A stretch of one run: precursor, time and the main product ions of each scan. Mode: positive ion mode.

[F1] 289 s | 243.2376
138.0564	7
143.1572	7
157.0837	11
162.9883	6
168.0946	60
169.1690	9
170.0821	17
172.0207	15
173.0529	7
174.0526	7
183.1456	14
184.1679	6
186.0706	100
186.9957	9
188.0137	28
197.0947	24
198.1370	12
199.2083	14
200.1490	11
213.0577	10
215.0997	11
225.0964	54

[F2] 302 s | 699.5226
260.1334	5
360.1747	7
361.0844	4
507.9609	4
605.2233	4
635.0400	8
636.0856	6
637.0836	4
651.6774	4
652.0066	4
654.6265	3
660.1453	4
665.0085	5
679.8597	97
680.4082	10
680.8364	26
681.1753	7
681.7966	100
682.2955	7
682.8036	33
689.2627	5
690.2723	4

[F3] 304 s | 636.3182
233.1258	12
261.0814	29
262.0540	4
326.1896	2
376.1417	100
377.1421	17
392.0781	2
408.1361	3
409.1863	2
427.2592	11
493.2129	13
494.2336	5
520.0516	6
521.1747	54
522.2283	21
574.0864	2
589.9967	2
616.7042	3
617.1852	5
618.1957	2
619.0703	8
619.2999	6

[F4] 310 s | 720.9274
242.0842	3
381.2379	4
382.1158	3
394.3415	5
395.2870	13
396.2235	5
412.3181	60
413.3016	46
414.3516	23
574.3124	100
575.2949	84
576.3221	35
576.5667	4
577.2796	11
656.8386	4
676.0539	4
682.8485	4
690.4303	4
701.3021	3
704.3685	47
705.3577	5
707.1471	5

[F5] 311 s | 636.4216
261.0674	3
326.2518	3
376.1360	11
427.2146	100
428.2479	5
493.0530	2
521.1219	6
522.2406	3
574.0012	3
616.9248	2
618.2968	2
619.2202	15

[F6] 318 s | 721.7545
360.1793	4
396.2535	4
397.3301	2
413.3455	3
414.3511	44
415.3513	19
574.3285	5
575.2734	4
576.3434	100
577.3188	52
578.3142	8
659.0312	2
695.0530	2
702.2618	4
703.2742	5
704.4166	9
705.2457	3
705.5367	2

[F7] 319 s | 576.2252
299.1133	2
364.1933	2
396.2896	7
398.3463	5
414.3091	100
415.3063	29
529.1785	2
541.0719	3
558.0995	3
558.4153	3
559.1799	8
574.3376	8

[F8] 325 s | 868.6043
378.3426	21
379.3243	10
394.3141	7
396.3533	6
398.3437	10
413.2830	5
414.2853	25
415.3626	10
574.2968	7
576.2876	5
720.2800	6
721.3735	5
722.3812	73
723.3932	100
724.3473	23
724.5395	9
808.4782	11
819.7415	6
850.4604	28
851.5055	18
852.4897	6
866.5593	54

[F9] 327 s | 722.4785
360.1981	9
378.3102	33
396.2911	11
414.4157	44
415.3439	23
416.3161	7
427.2653	5
568.1431	5
574.2875	7
576.3784	100
577.3458	65
578.3385	29
605.2947	7
658.0072	5
674.8548	6
675.3817	5
686.7986	5
689.9905	5
702.2559	9
704.3613	58
705.4346	19
720.4326	23

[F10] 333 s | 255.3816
123.1339	100
124.1165	7
144.0843	5
154.1944	13
155.1750	4
201.1153	2
219.0528	2
225.1932	8
237.1507	13
238.1471	3

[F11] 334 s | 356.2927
116.0843	15
123.1419	100
153.9035	12
179.0018	29
181.9594	11
200.0505	16
203.1494	14
218.0332	29
238.9279	12
247.0949	36
250.2407	21
263.0530	27
265.2258	10
270.0530	12
276.0222	12
311.9795	28
314.2092	16
319.1328	17
332.9617	13
337.1448	14
338.3269	17
339.1885	15

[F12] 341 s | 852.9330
398.3350	29
399.2091	12
706.3773	59
707.4078	100
708.4001	24

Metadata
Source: Fungi
Instrument: amaZon X
Preparation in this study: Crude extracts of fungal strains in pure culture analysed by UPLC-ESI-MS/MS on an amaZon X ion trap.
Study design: Crude extracts of many fungal strains isolated from plant root endosphere were profiled by UPLC-ESI-MS/MS for chemotaxonomy. Each run is a different strain in pure culture.
Run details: material: crude extract of pure fungal culture; method: UPLC-ESI-MS/MS, amaZon X; setting: root endosphere isolate
Study: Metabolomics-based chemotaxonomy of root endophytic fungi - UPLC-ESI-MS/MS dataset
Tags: Endophytes, Fungi
